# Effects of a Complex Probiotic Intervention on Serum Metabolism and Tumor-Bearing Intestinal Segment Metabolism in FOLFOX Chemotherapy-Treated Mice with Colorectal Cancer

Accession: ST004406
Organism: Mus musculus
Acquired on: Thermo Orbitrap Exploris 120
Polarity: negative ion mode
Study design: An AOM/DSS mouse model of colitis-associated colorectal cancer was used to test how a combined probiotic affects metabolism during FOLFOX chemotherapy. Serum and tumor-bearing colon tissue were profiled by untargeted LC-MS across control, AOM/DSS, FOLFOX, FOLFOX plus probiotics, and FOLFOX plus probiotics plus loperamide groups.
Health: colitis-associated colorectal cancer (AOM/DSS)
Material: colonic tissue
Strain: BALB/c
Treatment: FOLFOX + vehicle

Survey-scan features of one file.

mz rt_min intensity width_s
666.057 0.19 1.7e6 3
489.276 0.21 1.4e6 2
381.027 0.21 1.3e6 4
317.139 0.21 7.1e5 5
215.991 0.21 6.7e5 2
226.994 0.21 2.3e5 3
473.281 0.22 1.6e6 4
201.057 0.22 1.5e6 3
353.198 0.22 1.4e6 3
207.993 0.22 9.7e5 3
381.230 0.22 9.6e5 3
367.011 0.22 7.6e5 4
353.032 0.22 6.8e5 4
549.251 0.22 3.9e5 3
351.219 0.22 3.9e5 5
230.996 0.22 3.0e5 3
479.282 0.23 1.6e6 3
521.328 0.23 1.0e6 3
364.995 0.23 8.1e5 3
509.328 0.23 7.6e5 3
307.128 0.23 6.9e5 4
353.214 0.23 5.9e5 2
397.224 0.23 5.4e5 3
410.160 0.23 4.9e5 4
183.004 0.23 4.0e5 3
126.904 0.24 1.4e6 3
281.131 0.24 1.4e6 3
335.022 0.24 1.2e6 3
535.307 0.24 8.9e5 3
301.128 0.24 6.7e5 4
203.001 0.25 1.3e6 6
314.118 0.25 1.2e6 3
149.009 0.25 1.1e6 3
250.144 0.25 7.4e5 3
261.007 0.25 4.9e5 3
276.028 0.27 1.6e6 5
537.287 0.27 1.4e6 3
495.276 0.27 1.1e6 4
241.055 0.27 1.1e6 3
233.011 0.27 1.1e6 3
